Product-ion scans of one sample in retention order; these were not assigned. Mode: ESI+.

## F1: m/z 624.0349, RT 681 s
strong (>30%): 622.0311
medium (5-30%): 477.9888 540.0063
weak (<5%): 331.9550 393.9691 413.9787 415.9742 455.9873 475.9923 541.0072 558.0169 624.0339

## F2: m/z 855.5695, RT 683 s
strong (>30%): 497.2602
medium (5-30%): 169.0242 341.3039 342.3099 435.2874 465.2342 475.2798 495.2461 498.2651 499.2661
weak (<5%): 112.9969 120.0809 156.9633 184.0731 187.0316 212.9843 313.2697 463.2160 466.2466 476.2869 496.2357 513.1968

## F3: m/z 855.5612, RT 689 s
strong (>30%): 497.2570
medium (5-30%): 169.0240 465.2304 495.2422 498.2600 499.2609
weak (<5%): 341.3009 466.2335 475.2730 496.2450 497.3316

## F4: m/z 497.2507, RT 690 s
strong (>30%): 156.9592 341.2964 465.2234 497.2501
medium (5-30%): 112.9973 124.9339 169.0218 212.9829 342.3001 466.2282 495.2319
weak (<5%): 134.9780 187.0313 230.9933 285.2660 329.2347 339.2794 367.3114 435.2751 463.2045 464.2060 467.2375

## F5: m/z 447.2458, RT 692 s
strong (>30%): 134.9808 158.9758 169.0226 313.2716 337.2727 339.2870 447.2455
medium (5-30%): 100.9909 112.9995 129.0704 158.9960 160.9723 172.1651 209.0188 223.1364 275.0378 277.0309 281.1880 314.2758 341.2937 405.2482 445.2708

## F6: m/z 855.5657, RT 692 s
strong (>30%): 497.2594
medium (5-30%): 169.0228 465.2337 495.2436 498.2618 499.2660 523.2749
weak (<5%): 156.9626 187.0354 341.3029 435.2824 466.2301 475.2784 496.2453 524.2770

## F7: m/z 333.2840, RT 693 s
strong (>30%): 107.0873 121.1029 135.1186 149.1344 177.1645 333.2827
medium (5-30%): 91.0552 93.0718 95.0851 105.0719 109.1045 111.0842 129.0721 133.1034 143.0886 157.1016 161.1353 163.1503 171.1184 207.1392 221.1620 249.1893

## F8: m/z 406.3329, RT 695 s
strong (>30%): 113.0006 169.0275 360.3297
medium (5-30%): 92.0598 107.0910 111.1232 157.0150 161.9933 164.9925 170.0342 173.0841 184.9852 196.1306 207.1325 300.2795 321.2111 339.2270 340.2275 349.2405 361.1803 361.3218 406.3345

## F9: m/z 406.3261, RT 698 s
strong (>30%): 112.9995 169.0242
medium (5-30%): 94.9907 95.0889 98.9821 136.9324 140.0725 164.9896 170.0261 181.9957 188.0333 197.9352 216.1977 251.1014 262.9753 285.1075 321.2226 324.1901 358.2932 360.3200 361.3228 387.2689

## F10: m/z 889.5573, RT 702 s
strong (>30%): 169.0190 341.2910
medium (5-30%): 112.9943 170.0232 171.0228 187.0343 267.2557 339.2751 340.2745 342.2915 355.3030 435.2674 436.2723 437.2832 473.2410 498.2399
weak (<5%): 153.1629 199.1727 232.1077 256.1620 343.2941 439.2889

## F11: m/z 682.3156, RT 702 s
strong (>30%): 581.2031 582.2070 637.2589 638.2651
medium (5-30%): 123.9579 194.1461 195.0556 279.6884 327.2134 336.9983 355.0125 373.1985 389.2069 393.0582 394.0708 497.2285 525.1437 526.1404 527.1923 583.2129 639.2617 682.3235

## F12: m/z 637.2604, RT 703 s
strong (>30%): 337.0010 393.0587 525.1433 581.2032 582.2067 637.2596
medium (5-30%): 147.1068 239.0310 394.0586 413.0294 469.0858 497.2241 526.1465 527.1409 583.2132
weak (<5%): 133.0936 151.0069 295.0863 338.0053 351.1466 581.7958 594.2657

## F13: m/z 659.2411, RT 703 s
strong (>30%): 659.2430
weak (<5%): 95.0826 124.9313 127.0803 143.0596 174.0417 178.0797 209.0025 223.7905 252.0568 255.0669 342.2822 357.1796 379.2518 391.1402 392.1379 438.4662 549.3276 582.1935 584.2244 638.2591 639.2690

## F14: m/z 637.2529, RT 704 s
strong (>30%): 336.9961 393.0534 525.1367 581.1935
medium (5-30%): 147.1035 239.0274 337.9990 394.0596 469.0772 526.1387 582.1978 583.2021 637.2524
weak (<5%): 260.9700 283.0830 295.0827 395.0563 396.0642 413.0160 449.1174 470.0828 497.2181

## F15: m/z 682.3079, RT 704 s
strong (>30%): 581.1960 582.1983 637.2542 638.2578
medium (5-30%): 229.0956 239.0311 321.1793 322.2235 336.9938 381.2623 393.0529 394.0593 394.0953 438.9141 469.0915 497.2193 525.1381 526.1391 583.2030 631.1608 638.3330 682.3089

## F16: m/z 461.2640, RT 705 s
strong (>30%): 169.0109 190.9896 365.2695 459.2425
medium (5-30%): 98.9756 112.9893 134.9718 152.9863 158.9623 160.9597 160.9803 170.0101 171.0099 205.1752 222.0927 238.0471 251.0540 270.8988 327.2604 362.1670 459.3270 461.2579

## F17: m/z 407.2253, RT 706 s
strong (>30%): 112.9906 169.0132
medium (5-30%): 113.9882 115.9619 116.1525 122.9790 125.9662 140.0580 151.0053 160.9769 170.0183 184.9698 186.9921 203.0162 210.0837 239.2308 242.9344 320.1479 345.2849 360.3056 366.2906 405.3117

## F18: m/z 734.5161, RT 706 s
strong (>30%): 184.0588
medium (5-30%): 101.0616 185.0629 572.4868 734.5053
weak (<5%): 97.0970 98.0533 152.0452 153.9754 169.0168 186.0592 212.9719 239.2246 282.8813 321.2123 363.0451 363.8940 453.2069 475.2632 496.3037 603.3306 637.2898

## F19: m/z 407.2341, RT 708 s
strong (>30%): 112.9925 169.0164
medium (5-30%): 122.0636 124.8909 132.9909 159.1062 170.0228 171.0206 182.0540 184.0608 189.9918 203.0197 225.8502 237.0490 279.2637 302.0741 333.1293 339.1981 340.2086 360.2983 365.1679 407.2331

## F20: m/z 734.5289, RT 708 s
strong (>30%): 184.0627
medium (5-30%): 185.0662 734.5231
weak (<5%): 87.0949 103.0477 124.9929 145.0490 147.0959 186.0710 241.1789 249.1621 321.2249 335.2369 362.2262 437.0584 448.2497 473.2597 495.2126 497.2506 577.8265 605.4864 609.7640

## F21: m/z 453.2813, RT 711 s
strong (>30%): 112.9960 169.0196 341.2927
medium (5-30%): 170.0236 187.0294 339.2779 342.2965
weak (<5%): 95.0820 109.0973 123.1120 135.1133 137.1280 267.2571 285.2674 340.2786 343.2962

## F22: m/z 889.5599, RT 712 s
strong (>30%): 169.0198 341.2926
medium (5-30%): 112.9943 170.0247 187.0316 267.2557 339.2765 342.2943 435.2747 436.2742 437.2889
weak (<5%): 109.1033 123.1183 129.1004 171.0503 176.1416 210.9196 342.3411 433.2570 481.2372 736.3035 774.3627

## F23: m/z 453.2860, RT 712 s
strong (>30%): 112.9967 169.0213 341.2957
medium (5-30%): 170.0239 187.0323 285.2695 339.2803 342.2987
weak (<5%): 94.9856 95.0828 109.0976 115.0017 123.1129 135.1117 171.0258 340.2820 343.3014

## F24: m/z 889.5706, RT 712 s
strong (>30%): 169.0218 341.2965
medium (5-30%): 112.9952 143.1135 170.0240 187.0328 327.2797 339.2785 340.2876 342.3019 433.2626 435.2754 436.2826 437.2859 438.2950
weak (<5%): 95.0829 148.9942 312.1540 341.3660 343.3021 382.2048 419.2906

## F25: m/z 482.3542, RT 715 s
strong (>30%): 112.9978 169.0235 367.3225
medium (5-30%): 109.0974 114.0016 156.9642 170.0236 171.0308 179.1753 181.0763 187.0252 191.0346 202.0950 209.0606 275.0894 281.9799 311.9547 333.9535 355.3145 368.3159 449.2354 450.2389

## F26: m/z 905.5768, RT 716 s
strong (>30%): 169.0237 341.2992
medium (5-30%): 112.9970 187.0367 339.2838 342.3039 433.2612 435.2820 436.2851 473.2598
weak (<5%): 134.9747 170.0249 229.1277 267.2664 340.2845 341.1989 343.3038 457.2590 469.2254 475.2708 497.2594 530.7972

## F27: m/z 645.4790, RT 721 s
strong (>30%): 645.4752
medium (5-30%): 120.0749 129.0994 152.0502 184.0623 212.9822 223.9346 224.0425 285.8080 311.1578 318.1677 328.8759 341.2933 344.7996 347.8774 404.9537 414.9876 453.2904 475.2714 519.2455 530.2011 536.2556

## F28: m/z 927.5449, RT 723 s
strong (>30%): 475.2669 476.2687
medium (5-30%): 134.9778 169.0221 341.2999 367.3165 473.2526 474.2567 477.2697 495.2268
weak (<5%): 129.1003 173.0907 187.0334 202.0638 251.2730 306.8870 334.9229 389.1610 422.8961 500.7899 529.2162 660.3675

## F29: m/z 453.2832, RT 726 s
strong (>30%): 112.9968 169.0209 341.2951
medium (5-30%): 170.0219 187.0317 285.2696 339.2786 342.2984
weak (<5%): 94.9870 95.0819 97.1007 107.0821 109.0976 111.1102 121.0979 123.1126 135.1136 137.1294 151.0099 177.1574 340.2834 343.3016

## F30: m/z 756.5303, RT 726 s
strong (>30%): 146.9772 184.0677 756.5319
medium (5-30%): 441.2262 469.2292 475.2624 551.4892 552.4901 573.4675 574.4711 575.4811 668.2880 697.4597 698.4606 699.4738
weak (<5%): 47.9354 111.1127 156.9642 185.1297 439.1804 459.2692 500.2988

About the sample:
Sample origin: Homo sapiens
Instrument: maXis
Method: aqueous extract, maXis
Material: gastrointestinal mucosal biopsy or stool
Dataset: Human dataset
Tags: Human, Gastrointestinal tract
